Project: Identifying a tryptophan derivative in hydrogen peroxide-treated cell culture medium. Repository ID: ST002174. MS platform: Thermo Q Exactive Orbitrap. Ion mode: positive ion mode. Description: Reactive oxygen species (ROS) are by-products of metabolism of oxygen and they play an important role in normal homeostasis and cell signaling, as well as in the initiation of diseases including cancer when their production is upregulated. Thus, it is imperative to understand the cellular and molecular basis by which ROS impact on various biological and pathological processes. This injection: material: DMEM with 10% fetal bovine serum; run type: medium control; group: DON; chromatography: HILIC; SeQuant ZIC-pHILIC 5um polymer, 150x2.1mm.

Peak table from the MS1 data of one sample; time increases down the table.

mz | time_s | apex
168.946 | 22 | 4.5e4
115.095 | 22 | 4.4e4
299.109 | 22 | 4.2e4
235.912 | 22 | 4.0e4
199.169 | 22 | 3.7e4
180.159 | 26 | 3.6e4
102.055 | 28 | 7.5e4
85.040 | 34 | 5.0e4
221.116 | 35 | 7.1e4
261.120 | 36 | 3.6e4
81.045 | 45 | 6.2e4
73.077 | 47 | 4.3e5
101.071 | 47 | 3.1e5
84.056 | 47 | 2.3e5
87.056 | 47 | 7.7e4
75.056 | 47 | 7.7e4
102.067 | 47 | 3.6e4
662.499 | 51 | 4.2e4
122.071 | 56 | 3.8e5
110.072 | 56 | 3.8e5
125.082 | 56 | 3.5e5
140.082 | 56 | 3.4e5
124.087 | 56 | 3.2e5
137.082 | 56 | 2.8e5
139.018 | 56 | 2.4e5
99.056 | 56 | 2.3e5
136.087 | 56 | 1.2e5
151.098 | 56 | 1.0e5
85.077 | 56 | 8.9e4
152.082 | 56 | 8.7e4
117.066 | 56 | 8.5e4
154.097 | 56 | 7.8e4
163.097 | 56 | 7.6e4
149.082 | 56 | 7.4e4
179.092 | 56 | 7.1e4
123.067 | 56 | 6.7e4
193.108 | 56 | 6.2e4
167.092 | 56 | 6.2e4
138.066 | 56 | 5.9e4
166.097 | 56 | 5.6e4
164.093 | 56 | 5.3e4
100.051 | 56 | 5.1e4
139.098 | 56 | 5.0e4
109.076 | 56 | 4.8e4
153.077 | 56 | 4.4e4
141.077 | 56 | 4.3e4
175.097 | 56 | 4.1e4
148.087 | 56 | 3.9e4
156.076 | 56 | 3.9e4
168.068 | 56 | 3.8e4
212.150 | 64 | 4.2e4
212.150 | 81 | 4.3e4
277.179 | 84 | 4.4e4
362.180 | 90 | 3.4e5
400.886 | 90 | 4.8e4
241.154 | 91 | 3.6e4
144.927 | 106 | 8.3e4
164.066 | 107 | 8.3e4
139.050 | 117 | 7.0e4
193.094 | 118 | 7.2e4
97.992 | 119 | 6.0e4
162.984 | 119 | 4.9e4
190.107 | 121 | 5.7e4
233.914 | 122 | 4.6e4
135.117 | 127 | 4.7e4
212.039 | 127 | 4.4e4
363.183 | 129 | 5.7e4
130.966 | 129 | 4.2e4
123.040 | 130 | 8.0e4
256.058 | 130 | 4.2e4
212.038 | 131 | 4.6e4
194.153 | 135 | 4.7e4
102.128 | 142 | 4.3e5
250.050 | 143 | 9.9e4
212.152 | 146 | 6.3e4
214.090 | 147 | 3.1e5
239.138 | 147 | 2.4e5
212.039 | 149 | 8.0e4
257.148 | 149 | 3.7e4
339.288 | 150 | 1.4e5
790.556 | 151 | 2.6e5
838.557 | 151 | 1.2e5
426.320 | 151 | 6.7e4
400.243 | 151 | 6.3e4
412.806 | 151 | 5.6e4
904.589 | 153 | 3.3e5
389.252 | 153 | 2.2e5
334.729 | 153 | 1.8e5
369.351 | 153 | 1.7e5
648.628 | 153 | 1.4e5
334.478 | 153 | 1.2e5
884.541 | 153 | 8.4e4
444.404 | 153 | 7.7e4
552.534 | 153 | 7.4e4
646.612 | 153 | 7.0e4
212.150 | 153 | 6.5e4
324.620 | 153 | 6.2e4
68.800 | 153 | 5.6e4
383.216 | 153 | 5.5e4
658.597 | 153 | 5.4e4
288.687 | 153 | 4.6e4
663.452 | 154 | 3.1e5
638.335 | 154 | 1.8e5
362.986 | 154 | 1.8e5
758.220 | 154 | 1.7e5
532.354 | 154 | 1.7e5
384.581 | 154 | 1.5e5
627.533 | 154 | 1.5e5
728.558 | 154 | 1.4e5
363.236 | 154 | 1.3e5
355.225 | 154 | 1.3e5
376.312 | 154 | 1.1e5
594.581 | 154 | 1.0e5
568.456 | 154 | 9.8e4
682.361 | 154 | 8.7e4
405.272 | 154 | 8.3e4
800.652 | 154 | 8.3e4
405.523 | 154 | 8.1e4
424.749 | 154 | 7.9e4
380.190 | 154 | 7.8e4
292.191 | 154 | 7.3e4
642.436 | 154 | 5.1e4
328.533 | 154 | 4.4e4
724.526 | 156 | 4.7e5
637.304 | 156 | 3.6e5
441.786 | 156 | 3.4e5
351.242 | 156 | 3.4e5
752.558 | 156 | 3.0e5
702.212 | 156 | 2.5e5
487.296 | 156 | 2.2e5
540.425 | 156 | 2.1e5
628.194 | 156 | 2.0e5
540.461 | 156 | 1.9e5
362.297 | 156 | 1.8e5
776.230 | 156 | 1.6e5
445.635 | 156 | 1.5e5
419.314 | 156 | 1.4e5
510.487 | 156 | 1.4e5
842.624 | 156 | 1.3e5
357.214 | 156 | 1.3e5
868.640 | 156 | 1.2e5
748.525 | 156 | 9.7e4
820.618 | 156 | 9.3e4
483.645 | 156 | 8.5e4
850.249 | 156 | 7.5e4
704.557 | 156 | 7.1e4
491.795 | 156 | 5.0e4
437.409 | 158 | 4.1e5
750.542 | 158 | 4.1e5
294.860 | 158 | 4.1e5
716.557 | 158 | 3.3e5
836.615 | 158 | 3.0e5
720.590 | 158 | 2.8e5
834.599 | 158 | 2.7e5
813.682 | 158 | 2.6e5
774.599 | 158 | 2.6e5
520.367 | 158 | 2.5e5
742.573 | 158 | 2.5e5
768.553 | 158 | 2.4e5
756.552 | 158 | 2.3e5
754.537 | 158 | 2.2e5
434.779 | 158 | 2.0e5
772.583 | 158 | 1.8e5
388.478 | 158 | 1.8e5
744.553 | 158 | 1.6e5
702.541 | 158 | 1.6e5
568.492 | 158 | 1.4e5
554.175 | 158 | 1.4e5
732.588 | 158 | 1.4e5
465.440 | 158 | 1.3e5
726.543 | 158 | 1.2e5
818.603 | 158 | 1.2e5
263.935 | 158 | 1.1e5
796.583 | 158 | 1.1e5
780.587 | 158 | 1.0e5
447.346 | 158 | 9.5e4
730.573 | 158 | 8.7e4
479.420 | 158 | 8.4e4
477.296 | 160 | 4.1e5
730.537 | 160 | 4.0e5
704.521 | 160 | 3.3e5
506.253 | 160 | 2.7e5
409.378 | 160 | 2.5e5
720.552 | 160 | 2.5e5
792.610 | 160 | 2.4e5
718.537 | 160 | 2.2e5
764.557 | 160 | 2.1e5
766.594 | 160 | 2.0e5
451.388 | 160 | 1.9e5
440.409 | 160 | 1.9e5
350.205 | 160 | 1.9e5
692.558 | 160 | 1.8e5
94.920 | 160 | 1.8e5
290.188 | 160 | 1.8e5
832.583 | 160 | 1.8e5
690.542 | 160 | 1.6e5
496.377 | 160 | 1.6e5
775.639 | 160 | 1.5e5
521.371 | 160 | 1.4e5
420.331 | 160 | 1.3e5
489.226 | 160 | 1.3e5
272.687 | 160 | 1.3e5
402.335 | 160 | 1.3e5
846.656 | 160 | 1.2e5
283.161 | 160 | 1.2e5
556.440 | 160 | 1.1e5
780.632 | 160 | 1.1e5
740.556 | 160 | 1.1e5
502.263 | 160 | 1.1e5
544.367 | 160 | 1.0e5
766.536 | 160 | 1.0e5
371.100 | 160 | 9.7e4
556.274 | 160 | 9.6e4
260.687 | 160 | 9.4e4
355.382 | 160 | 8.6e4
608.472 | 160 | 8.1e4
785.651 | 160 | 7.3e4
534.253 | 160 | 7.0e4
820.640 | 162 | 4.2e5
387.278 | 162 | 3.7e5
129.055 | 162 | 3.0e5
209.153 | 162 | 2.7e5
371.443 | 162 | 2.5e5
565.314 | 162 | 2.3e5
83.050 | 162 | 2.1e5
387.309 | 162 | 1.7e5
550.232 | 162 | 1.7e5
674.504 | 162 | 1.6e5
327.271 | 162 | 1.6e5
468.440 | 162 | 1.4e5
352.356 | 162 | 1.4e5
399.357 | 162 | 1.4e5
420.310 | 162 | 1.1e5
678.505 | 162 | 9.7e4
336.325 | 164 | 3.5e5
434.383 | 164 | 3.4e5
704.576 | 164 | 2.9e5
448.253 | 164 | 1.7e5
446.315 | 164 | 1.6e5
811.666 | 164 | 1.6e5
438.378 | 164 | 1.3e5
468.388 | 164 | 1.3e5
208.169 | 164 | 1.0e5
482.404 | 164 | 9.9e4
763.599 | 164 | 9.4e4
397.378 | 166 | 4.7e5
299.257 | 166 | 4.2e5
340.284 | 166 | 3.9e5
616.462 | 166 | 3.2e5
436.398 | 166 | 2.3e5
343.198 | 166 | 1.9e5
484.383 | 166 | 1.8e5
401.340 | 166 | 1.8e5
368.153 | 166 | 1.6e5
404.336 | 166 | 1.5e5
406.242 | 166 | 1.5e5
424.362 | 166 | 1.5e5
386.325 | 166 | 1.4e5
361.227 | 166 | 1.4e5
324.289 | 166 | 1.3e5
341.315 | 166 | 1.3e5
394.351 | 166 | 1.2e5
340.356 | 166 | 1.2e5
173.132 | 166 | 1.1e5
352.262 | 166 | 1.1e5
512.415 | 166 | 1.1e5
223.063 | 166 | 1.1e5
767.598 | 166 | 9.7e4
416.227 | 168 | 4.6e5
314.304 | 168 | 4.6e5
298.310 | 168 | 4.3e5
558.420 | 168 | 4.0e5
320.257 | 168 | 4.0e5
701.558 | 168 | 2.4e5
449.148 | 168 | 2.2e5
430.242 | 168 | 2.2e5
430.284 | 168 | 2.1e5
384.252 | 168 | 2.0e5
349.226 | 168 | 2.0e5
294.278 | 168 | 1.9e5
191.143 | 168 | 1.9e5
386.195 | 168 | 1.8e5
396.331 | 168 | 1.8e5
345.232 | 168 | 1.7e5
528.410 | 168 | 1.7e5
342.299 | 168 | 1.6e5
358.309 | 168 | 1.5e5
346.221 | 168 | 1.4e5
327.231 | 168 | 1.2e5
379.237 | 168 | 1.1e5
364.284 | 168 | 1.1e5
572.436 | 168 | 1.1e5
299.161 | 168 | 1.1e5
386.208 | 168 | 9.9e4
357.169 | 168 | 9.3e4
271.226 | 170 | 4.6e5
318.190 | 170 | 4.6e5
298.273 | 170 | 4.4e5
327.007 | 170 | 4.2e5
326.210 | 170 | 4.0e5
329.004 | 170 | 3.9e5
273.224 | 170 | 3.9e5
277.215 | 170 | 3.5e5
279.158 | 170 | 3.4e5
277.179 | 170 | 3.2e5
330.263 | 170 | 2.9e5
237.111 | 170 | 2.9e5
286.273 | 170 | 2.5e5
399.227 | 170 | 2.5e5
429.206 | 170 | 2.4e5
391.341 | 170 | 2.2e5
297.169 | 170 | 2.0e5
359.163 | 170 | 2.0e5
316.284 | 170 | 1.9e5
338.195 | 170 | 1.9e5
314.268 | 170 | 1.8e5
249.111 | 170 | 1.8e5
293.210 | 170 | 1.7e5
355.367 | 170 | 1.7e5
262.143 | 170 | 1.6e5
509.183 | 170 | 1.6e5
292.263 | 170 | 1.6e5
346.273 | 170 | 1.6e5
336.310 | 170 | 1.5e5
161.096 | 170 | 1.5e5
253.215 | 170 | 1.4e5
309.169 | 170 | 1.4e5
380.336 | 170 | 1.4e5
306.190 | 170 | 1.4e5
322.273 | 170 | 1.3e5
429.289 | 170 | 1.3e5
264.672 | 170 | 1.3e5
276.216 | 170 | 1.3e5
86.619 | 170 | 1.2e5
512.242 | 170 | 1.2e5
396.310 | 170 | 1.1e5
263.236 | 170 | 1.1e5
303.231 | 170 | 1.1e5
675.542 | 170 | 9.9e4
417.356 | 170 | 9.0e4
297.242 | 172 | 4.0e5
295.190 | 172 | 3.4e5
307.153 | 172 | 3.2e5
413.175 | 172 | 3.0e5
369.169 | 172 | 2.7e5
288.252 | 172 | 2.7e5
147.065 | 172 | 2.3e5
326.195 | 172 | 2.3e5
174.169 | 172 | 2.2e5
485.357 | 172 | 2.1e5
111.044 | 172 | 2.1e5
281.101 | 172 | 2.0e5
313.236 | 172 | 1.9e5
275.127 | 172 | 1.9e5
315.252 | 172 | 1.9e5
314.195 | 172 | 1.9e5
296.258 | 172 | 1.9e5
200.117 | 172 | 1.9e5
296.294 | 172 | 1.9e5
134.096 | 172 | 1.7e5
241.143 | 172 | 1.7e5
246.152 | 172 | 1.6e5
312.231 | 172 | 1.6e5
98.888 | 172 | 1.6e5
300.384 | 172 | 1.5e5
281.247 | 172 | 1.4e5
273.148 | 172 | 1.4e5
311.163 | 172 | 1.3e5
301.215 | 172 | 1.3e5
319.226 | 172 | 1.2e5
304.174 | 172 | 1.2e5
291.252 | 172 | 1.1e5
325.200 | 172 | 1.1e5
360.237 | 172 | 1.1e5
312.252 | 172 | 1.0e5
239.127 | 174 | 3.7e5
302.232 | 174 | 3.7e5
119.049 | 174 | 3.3e5
190.049 | 174 | 3.1e5
270.184 | 174 | 2.8e5
221.117 | 174 | 2.5e5
394.146 | 174 | 2.4e5
236.112 | 174 | 2.3e5
324.180 | 174 | 2.2e5
321.169 | 174 | 1.7e5
309.205 | 174 | 1.6e5
241.179 | 174 | 1.4e5
409.161 | 174 | 1.3e5
323.184 | 174 | 1.3e5
344.242 | 174 | 1.2e5
436.253 | 174 | 1.1e5
203.106 | 174 | 1.0e5
335.221 | 174 | 9.6e4
210.134 | 175 | 4.3e5
330.115 | 175 | 3.0e5
278.247 | 175 | 2.6e5
294.242 | 175 | 2.5e5
269.137 | 175 | 2.1e5
311.221 | 175 | 1.7e5
314.247 | 175 | 1.7e5
